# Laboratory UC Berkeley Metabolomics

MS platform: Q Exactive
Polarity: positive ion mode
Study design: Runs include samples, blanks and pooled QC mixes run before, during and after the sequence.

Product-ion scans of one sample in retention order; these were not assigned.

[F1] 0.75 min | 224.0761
#1 201.0605		100
#2 199.0448		72
#3 171.0132		58
#4 142.9820		53
#5 116.9663		22
#6 144.9977		18
#7 173.0292		13
#8 155.9749		12
#9 156.9977		10
#10 202.0631		10
#11 137.9645		9
#12 201.0243		9
#13 144.9613		8
#14 200.0480		8
#15 73.0287		8
#16 200.9732		8
#17 172.9929		7
#18 177.9568		7
#19 141.9590		7
#20 172.9528		6
#21 165.0549		5
#22 164.9304		5
#23 197.0296		5
#24 200.0647		5
#25 182.9626		4
#26 154.9420		4
#27 143.9820		4
#28 113.9639		4
#29 130.9823		4
#30 154.9821		4
#31 139.9632		3
#32 203.0570		3
#33 156.9830		3
#34 93.0701		3
#35 89.0597		3

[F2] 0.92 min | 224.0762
#1 201.0605		100
#2 199.0449		59
#3 142.9821		52
#4 171.0132		46
#5 116.9663		16
#6 144.9977		15
#7 202.0610		9
#8 156.9975		7
#9 173.0291		7
#10 155.9747		6
#11 200.0444		5
#12 130.9822		4
#13 172.0133		4
#14 201.0242		4
#15 200.9728		4
#16 200.0643		4
#17 197.0290		4
#18 73.0287		3
#19 203.0573		3
#20 177.9561		3

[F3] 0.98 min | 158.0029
#1 106.9920		100
#2 113.9639		93
#3 125.0028		89
#4 97.0076		46
#5 78.9972		23
#6 128.9510		23
#7 131.9745		18
#8 72.9374		13
#9 90.9477		11
#10 55.9349		11
#11 111.9686		10
#12 135.9457		8
#13 141.9587		7
#14 146.9617		6
#15 90.9766		5
#16 107.9506		5
#17 72.0810		4
#18 98.0965		4
#19 97.0650		4
#20 56.9426		4
#21 88.9685		4
#22 130.0081		4
#23 158.0028		3

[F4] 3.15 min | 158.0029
#1 106.9921		100
#2 125.0028		95
#3 128.9510		76
#4 55.9349		50
#5 97.0077		41
#6 135.9458		30
#7 90.9767		23
#8 78.9973		23
#9 113.9640		20
#10 107.9505		15
#11 146.9617		15
#12 72.9374		14
#13 90.9477		14
#14 88.9684		10
#15 72.0811		8
#16 131.9746		7
#17 153.9562		6
#18 125.9614		6
#19 70.9582		5
#20 98.0965		4
#21 73.9452		4
#22 95.0856		3
#23 114.9716		3
#24 117.9349		3

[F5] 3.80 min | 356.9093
#1 90.9767		100
#2 220.9347		77
#3 288.9221		32
#4 324.8970		8
#5 92.9736		7
#6 91.9943		7
#7 84.0258		6
#8 68.0287		5
#9 55.0579		5

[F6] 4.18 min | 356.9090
#1 90.9767		100
#2 220.9348		69
#3 288.9215		28
#4 316.8963		6
#5 181.9653		6
#6 96.9711		6
#7 181.0496		6
#8 62.0561		5
#9 77.8824		5
#10 99.9120		5

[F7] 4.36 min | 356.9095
#1 90.9767		100
#2 220.9346		70
#3 288.9219		29
#4 170.1176		6
#5 296.7540		5
#6 341.8868		5
#7 125.8463		5
#8 148.8744		5
#9 205.8187		4
#10 183.8699		4
#11 143.8482		4
#12 81.0580		4

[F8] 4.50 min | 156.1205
#1 105.0732		100
#2 106.9921		35
#3 125.0028		27
#4 133.1047		27
#5 97.0077		14
#6 87.0626		14
#7 115.0940		7
#8 78.9973		7
#9 77.0419		7
#10 93.0368		6
#11 106.0728		5
#12 113.1075		5
#13 106.0765		5
#14 75.0264		4
#15 114.0917		4
#16 72.0811		3
#17 97.0649		3

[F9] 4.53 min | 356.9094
#1 90.9767		100
#2 220.9349		57
#3 288.9216		29
#4 91.8885		11
#5 152.9588		7
#6 220.9983		5
#7 245.7357		5
#8 324.7932		5
#9 54.9006		4
#10 66.9069		4

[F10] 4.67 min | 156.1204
#1 105.0732		100
#2 133.1046		27
#3 106.9921		24
#4 125.0028		23
#5 87.0625		12
#6 97.0077		9
#7 77.0420		9
#8 115.0940		8
#9 106.0727		6
#10 93.0367		5
#11 78.9972		5
#12 106.0765		5
#13 113.1074		5
#14 59.0316		4
#15 114.0916		3

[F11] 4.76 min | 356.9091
#1 90.9767		100
#2 220.9348		54
#3 288.9219		23
#4 91.8901		5
#5 133.1318		4
#6 171.1741		4
#7 91.1128		3
#8 60.9156		3
#9 75.0241		3
#10 58.9878		3

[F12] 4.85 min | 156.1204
#1 105.0731		100
#2 133.1046		25
#3 87.0625		15
#4 125.0028		13
#5 106.9920		13
#6 115.0940		8
#7 77.0419		8
#8 93.0367		6
#9 97.0076		4
#10 113.1074		4
#11 106.0726		4
#12 106.0765		4
#13 75.0263		4

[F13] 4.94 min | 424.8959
#1 90.9767		100
#2 220.9349		56
#3 288.9221		28
#4 220.9449		10
#5 164.8794		7
#6 158.1790		7
#7 134.9732		6
#8 91.1125		5

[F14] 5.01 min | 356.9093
#1 90.9767		100
#2 220.9347		72
#3 288.9216		31
#4 221.9383		7
#5 278.1840		7
#6 129.0927		5
#7 161.1690		5
#8 151.8483		5
#9 297.1823		5
#10 118.9751		5

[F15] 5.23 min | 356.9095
#1 90.9766		100
#2 220.9345		53
#3 288.9215		27
#4 277.7986		6
#5 91.0576		6
#6 259.1359		5
#7 109.0649		5
#8 120.0588		5
#9 125.8904		5
#10 78.9228		5
#11 103.1382		5
#12 54.9925		4
#13 80.0573		4

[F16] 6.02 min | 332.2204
#1 149.0599		100
#2 128.9538		62
#3 332.2203		36
#4 98.9844		17
#5 223.0636		15
#6 150.0636		12
#7 105.0336		9
#8 234.7723		6
#9 113.9007		6
#10 97.0649		5
#11 59.0077		5
#12 262.7055		5
#13 80.9479		5
#14 135.0896		5
#15 60.8982		4

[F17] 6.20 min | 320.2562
#1 320.2562		100
#2 184.8893		46
#3 252.8759		6
#4 185.8897		6
#5 90.9767		4
#6 162.1145		4
#7 64.9778		4
#8 233.1132		3
#9 109.1015		3
#10 135.8641		3
#11 153.8781		3
#12 67.0173		3
#13 51.9963		3

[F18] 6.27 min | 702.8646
#1 226.9516		100
#2 158.9642		66
#3 90.9767		64
#4 362.9268		10
#5 89.0597		9
#6 171.9813		8
#7 491.4728		7
#8 644.7517		7
#9 150.0239		7
#10 224.8608		7
#11 271.0862		6
#12 350.3701		6
#13 473.0316		6
#14 293.8322		6
#15 293.7885		6
#16 514.1693		6
#17 79.9939		5
#18 80.0373		4

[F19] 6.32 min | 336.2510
#1 220.1308		100
#2 64.9778		13
#3 90.9766		12
#4 336.2509		9
#5 94.0264		9
#6 221.1347		9
#7 158.9639		7
#8 81.0186		5
#9 318.2404		5
#10 150.0891		4
#11 151.0967		4
#12 108.0423		4
#13 119.0242		3

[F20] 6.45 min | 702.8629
#1 226.9514		100
#2 90.9767		48
#3 158.9642		42
#4 91.8891		8
#5 362.9270		8
#6 446.4197		5
#7 437.0157		5
#8 165.8067		5
#9 98.9816		4
#10 64.0291		4
#11 101.9211		4
#12 61.9587		4
#13 52.9132		3

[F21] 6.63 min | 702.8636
#1 226.9515		100
#2 158.9642		62
#3 90.9767		50
#4 362.9250		12
#5 294.9384		5
#6 401.9520		5
#7 620.2717		5
#8 419.0293		5
#9 418.4308		5
#10 239.1737		5
#11 572.7961		4
#12 482.0634		4
#13 117.8567		4
#14 227.9546		4
#15 371.7432		4
#16 371.9030		4
#17 380.7457		4
#18 209.0547		4
#19 389.2728		4
#20 71.0458		4
#21 536.1769		4
#22 376.7911		4
#23 70.0381		4
#24 79.0825		4

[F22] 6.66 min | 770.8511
#1 226.9515		100
#2 90.9766		85
#3 158.9639		76
#4 362.9257		11
#5 91.8892		11
#6 376.0563		8
#7 476.8276		8
#8 134.9670		8
#9 210.0918		7
#10 539.6910		7
#11 126.1324		7
#12 124.9741		7
#13 138.0632		7
#14 76.0978		7
#15 129.1467		6
#16 96.9203		6
#17 154.9794		6
#18 80.0082		5

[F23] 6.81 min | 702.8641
#1 226.9516		100
#2 158.9642		68
#3 90.9767		48
#4 362.9275		8
#5 447.4677		6
#6 209.0787		4
#7 89.0596		3
#8 72.9707		3

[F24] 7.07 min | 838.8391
#1 226.9513		100
#2 158.9642		60
#3 90.9767		49
#4 362.9267		16
#5 91.8884		11
#6 829.8894		8
#7 421.8384		8
#8 486.2504		7
#9 134.8405		7
#10 642.7476		7
#11 738.1520		7
#12 746.2757		6
#13 183.0353		6
#14 344.8226		6

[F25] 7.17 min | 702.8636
#1 226.9515		100
#2 158.9641		64
#3 90.9767		54
#4 362.9267		8
#5 227.9549		6
#6 294.9388		4
#7 563.2446		4

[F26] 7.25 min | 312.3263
#1 312.3263		100
#2 90.9767		13
#3 107.9672		6
#4 192.9992		4
#5 91.8881		3
#6 158.9642		3
#7 150.8338		3
#8 195.8678		3
#9 209.8067		3
#10 217.0051		3
#11 167.9120		3
#12 184.8882		3
#13 115.8423		3
#14 106.0440		3
#15 70.0422		3
#16 106.8759		2
#17 71.0575		2

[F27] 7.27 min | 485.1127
#1 485.1125		100
#2 89.0599		15
#3 64.9779		11
#4 381.4711		7
#5 53.8998		6
#6 67.0370		6
#7 69.0635		5
#8 74.0376		5

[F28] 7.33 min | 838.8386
#1 226.9515		100
#2 158.9641		61
#3 90.9767		33
#4 362.9263		16
#5 430.9134		14
#6 771.1130		8
#7 734.8166		7
#8 675.5943		6
#9 389.1878		6
#10 280.2910		6
#11 284.8952		6
#12 602.2400		6
#13 515.5705		6
#14 323.3689		6
#15 216.1794		6
#16 321.8732		5
#17 143.8989		5

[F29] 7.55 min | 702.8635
#1 226.9516		100
#2 158.9642		69
#3 90.9767		58
#4 362.9265		20
#5 614.8831		4
#6 200.7614		4
#7 433.6954		3
#8 115.1378		3
#9 208.9920		3

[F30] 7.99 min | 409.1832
#1 172.1156		100
#2 116.0531		55
#3 57.0704		32
#4 59.9907		16
#5 204.0880		16
#6 173.1192		9
#7 89.0420		4
#8 174.1114		4

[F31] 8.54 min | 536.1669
#1 299.0617		100
#2 149.0450		39
#3 167.0556		34
#4 281.0511		27
#5 300.0621		23
#6 73.0471		22
#7 91.0574		20
#8 344.9764		10
#9 239.0949		9
#10 301.0583		7
#11 415.0370		7
#12 359.0286		7
#13 221.0843		7
#14 225.0429		6
#15 282.0508		6
#16 283.0303		6
#17 223.0636		5
#18 345.9769		3

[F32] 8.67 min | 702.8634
#1 226.9516		100
#2 158.9642		59
#3 90.9767		51
#4 362.9267		10
#5 91.8890		6
#6 294.9395		5
#7 227.9554		4

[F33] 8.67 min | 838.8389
#1 226.9516		100
#2 158.9642		57
#3 90.9766		57
#4 362.9263		7
#5 430.9138		5
#6 190.1002		5
#7 803.4698		4
#8 626.2642		4
#9 638.0721		4
#10 634.0737		4
#11 100.8696		4
#12 782.6065		4
#13 127.0635		4
#14 183.1492		4
#15 53.0136		3
#16 114.9944		3

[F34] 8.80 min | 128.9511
#1 87.0041		100
#2 113.9639		61
#3 77.9990		28
#4 86.0065		7
#5 96.0093		5
#6 111.9685		4

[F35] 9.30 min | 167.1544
#1 84.9598		100
#2 167.1544		19
#3 102.9703		11
#4 89.0598		6
#5 143.9971		4
#6 125.9867		4

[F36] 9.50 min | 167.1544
#1 84.9598		100
#2 167.1544		22
#3 102.9703		13
#4 89.0597		8
#5 128.0196		5
#6 125.9866		4
#7 143.9969		4
#8 146.0300		3
